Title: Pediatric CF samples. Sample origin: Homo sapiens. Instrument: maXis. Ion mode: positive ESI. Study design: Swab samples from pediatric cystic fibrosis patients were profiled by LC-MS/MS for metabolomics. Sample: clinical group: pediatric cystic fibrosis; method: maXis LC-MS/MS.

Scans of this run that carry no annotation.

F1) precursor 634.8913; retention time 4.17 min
87.0406	15
89.0555	34
113.0547	16
133.0827	100
134.0872	17
144.0720	21
175.0912	18
177.1109	97
217.1336	17
221.1354	36
265.1628	14
277.0951	21
283.1725	20
327.1887	19
337.1013	31
551.0701	15
612.3041	15
633.3392	23

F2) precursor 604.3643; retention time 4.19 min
87.0387	13
89.0535	22
117.0855	10
133.0814	100
134.0864	14
155.0957	14
166.0876	16
177.1078	46
195.1189	10
199.1131	8
221.1344	24
283.1741	12
337.0988	24
365.1346	32
391.0411	8
523.1269	7
549.2735	9
601.8508	9

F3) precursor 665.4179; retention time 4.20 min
89.0555	28
133.0818	100
144.0722	13
177.1088	67
188.1018	12
210.1129	9
221.1323	20
239.1455	9
265.1631	26
283.1723	12
309.1909	13
327.1967	9
337.0963	8
353.2154	11
656.9072	15
657.3887	8
659.3718	10
665.4114	11

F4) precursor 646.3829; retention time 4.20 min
89.0551	18
133.0816	100
144.0730	11
166.0876	23
177.1081	79
188.0997	25
199.1204	12
210.1132	15
221.1350	27
232.1254	17
243.1481	10
254.1390	10
283.1736	24
309.1884	10
337.1016	13
634.8923	12
643.4100	10
646.3812	17

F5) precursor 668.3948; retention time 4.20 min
89.0567	19
131.0667	8
133.0817	100
134.0830	10
175.0914	13
177.1089	57
178.1139	14
199.1219	8
221.1346	29
232.1255	20
239.1481	9
265.1555	8
283.1730	13
309.1928	11
327.2026	10
659.8948	10
666.4266	9
668.3965	17

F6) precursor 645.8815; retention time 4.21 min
89.0547	29
131.0670	7
133.0818	100
134.0849	11
144.0730	15
149.0546	9
166.0876	30
175.0925	7
177.1087	68
188.1006	23
199.1222	10
210.1140	16
221.1342	28
232.1258	10
265.1598	9
283.1729	19
637.3706	7
645.8764	11

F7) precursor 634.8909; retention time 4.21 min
87.0402	7
89.0554	32
117.0861	10
124.0769	7
131.0671	10
133.0830	100
134.0862	10
161.1211	7
175.0933	11
177.1094	67
178.1135	10
210.1163	10
221.1340	23
283.1744	8
309.1884	7
327.2027	7
337.0971	10
353.2138	7

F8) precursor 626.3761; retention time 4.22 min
87.0396	11
89.0551	32
102.0640	11
131.0676	10
133.0823	100
155.0959	10
177.1084	79
178.1133	11
188.0987	9
195.1182	9
210.1124	10
221.1371	45
232.1256	11
233.0775	9
239.1478	10
265.1641	9
337.1013	13
623.3316	15

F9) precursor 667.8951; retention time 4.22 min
89.0544	27
131.0669	9
133.0817	100
134.0851	8
166.0871	12
175.0937	10
177.1084	82
188.0999	19
199.1227	10
210.1129	10
221.1364	24
265.1599	12
283.1701	19
309.1892	7
327.1969	10
337.1020	7
659.3882	7
667.8947	15

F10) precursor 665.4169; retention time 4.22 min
89.0556	11
133.0821	100
144.0729	11
155.0945	12
166.0869	13
175.0919	13
177.1097	67
188.1003	13
199.1210	14
221.1356	44
239.1487	11
265.1624	9
283.1720	17
309.1859	11
327.2003	9
397.2386	10
656.8973	14
665.4167	15

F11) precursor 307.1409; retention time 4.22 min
103.0493	3
104.0547	4
105.0282	4
105.0661	6
143.0534	4
149.0146	7
155.0352	10
156.0328	3
158.0918	4
173.0464	16
191.0565	47
195.0244	4
209.0654	100
210.0681	10
227.0766	12
240.0695	3
242.0704	3
246.0823	4

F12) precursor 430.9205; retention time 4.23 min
87.0357	11
89.0528	36
133.0809	100
134.0862	15
146.0921	9
175.0958	17
177.1084	87
209.0665	10
221.1382	17
232.1174	10
249.1431	11
261.1071	13
271.1328	15
283.1699	11
308.1208	10
331.1817	10
333.2323	11
365.1293	12
